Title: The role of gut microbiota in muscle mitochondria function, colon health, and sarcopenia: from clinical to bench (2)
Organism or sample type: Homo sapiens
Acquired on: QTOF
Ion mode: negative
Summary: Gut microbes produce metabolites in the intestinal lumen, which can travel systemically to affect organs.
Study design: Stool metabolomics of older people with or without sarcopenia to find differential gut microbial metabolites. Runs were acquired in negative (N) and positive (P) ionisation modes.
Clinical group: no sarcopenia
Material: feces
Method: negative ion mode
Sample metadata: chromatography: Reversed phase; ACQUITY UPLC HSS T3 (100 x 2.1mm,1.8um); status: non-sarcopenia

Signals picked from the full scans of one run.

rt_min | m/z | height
4.52 | 319.119 | 4.7e2
4.53 | 209.949 | 9.6e2
4.53 | 445.152 | 4.5e2
4.53 | 361.222 | 3.8e2
4.53 | 168.887 | 3.1e2
4.53 | 523.221 | 5.6e2
4.53 | 220.846 | 5.0e2
4.53 | 285.964 | 4.1e2
4.53 | 263.092 | 3.7e2
4.53 | 317.152 | 2.8e2
4.54 | 283.967 | 5.1e2
4.54 | 258.819 | 3.1e2
4.54 | 170.884 | 2.7e2
4.55 | 425.217 | 4.5e2
4.55 | 327.087 | 4.1e2
4.55 | 471.201 | 3.9e2
4.56 | 392.098 | 8.5e2
4.56 | 201.113 | 3.7e2
4.56 | 139.041 | 3.7e2
4.56 | 198.907 | 3.3e2
4.56 | 981.016 | 3.0e2
4.56 | 401.215 | 2.9e2
4.56 | 119.947 | 2.4e2
4.57 | 265.108 | 7.5e2
4.57 | 329.102 | 7.2e2
4.57 | 143.071 | 6.7e2
4.57 | 273.079 | 3.6e2
4.58 | 293.102 | 9.7e2
4.58 | 160.106 | 4.7e2
4.58 | 349.176 | 4.2e2
4.58 | 321.180 | 3.0e2
4.59 | 356.134 | 1.2e3
4.59 | 217.048 | 1.2e3
4.59 | 448.088 | 6.3e2
4.59 | 279.917 | 4.5e2
4.59 | 269.139 | 3.5e2
4.60 | 369.064 | 1.0e3
4.60 | 293.034 | 9.3e2
4.60 | 296.008 | 9.2e2
4.60 | 193.004 | 8.1e2
4.60 | 254.994 | 7.7e2
4.60 | 418.003 | 6.7e2
4.60 | 275.129 | 6.1e2
4.60 | 299.881 | 5.2e2
4.60 | 505.975 | 5.1e2
4.60 | 298.983 | 4.7e2
4.60 | 509.957 | 3.5e2
4.60 | 514.892 | 3.2e2
4.60 | 330.980 | 2.8e2
4.61 | 372.040 | 8.4e2
4.61 | 507.971 | 5.9e2
4.61 | 455.976 | 5.5e2
4.61 | 453.980 | 5.2e2
4.61 | 516.138 | 4.4e2
4.61 | 380.146 | 3.9e2
4.61 | 271.964 | 3.9e2
4.61 | 213.113 | 3.3e2
4.61 | 466.291 | 3.1e2
4.62 | 295.886 | 1.4e3
4.62 | 277.920 | 6.2e2
4.62 | 355.897 | 4.8e2
4.62 | 268.989 | 4.3e2
4.62 | 347.242 | 2.7e2
4.63 | 405.118 | 1.2e3
4.63 | 468.114 | 1.1e3
4.63 | 501.247 | 9.9e2
4.63 | 441.095 | 5.9e2
4.63 | 339.180 | 3.5e2
4.63 | 463.163 | 8.4e2
4.63 | 528.035 | 5.6e2
4.63 | 361.221 | 5.1e2
4.63 | 526.037 | 4.8e2
4.64 | 359.169 | 7.8e2
4.64 | 374.160 | 4.2e2
4.65 | 385.168 | 7.0e2
4.65 | 166.865 | 3.9e2
4.65 | 189.957 | 3.2e2
4.65 | 402.150 | 3.1e2
4.66 | 256.822 | 3.5e2
4.66 | 243.898 | 3.3e2
4.66 | 198.907 | 3.1e2
4.67 | 130.066 | 8.4e2
4.67 | 386.161 | 7.3e2
4.67 | 127.871 | 3.8e2
4.67 | 187.861 | 3.1e2
4.68 | 144.045 | 5.2e2
4.68 | 285.041 | 3.7e2
4.68 | 257.131 | 3.4e2
4.68 | 452.119 | 4.3e2
4.68 | 241.107 | 2.8e2
4.69 | 491.228 | 9.4e2
4.69 | 253.108 | 3.6e2
4.69 | 437.124 | 3.2e2
4.71 | 554.222 | 4.0e2
4.71 | 983.990 | 3.5e2
4.72 | 239.129 | 1.1e3
4.72 | 455.264 | 6.4e2
4.72 | 609.328 | 5.9e2
4.72 | 517.170 | 4.8e2
4.72 | 406.207 | 4.2e2
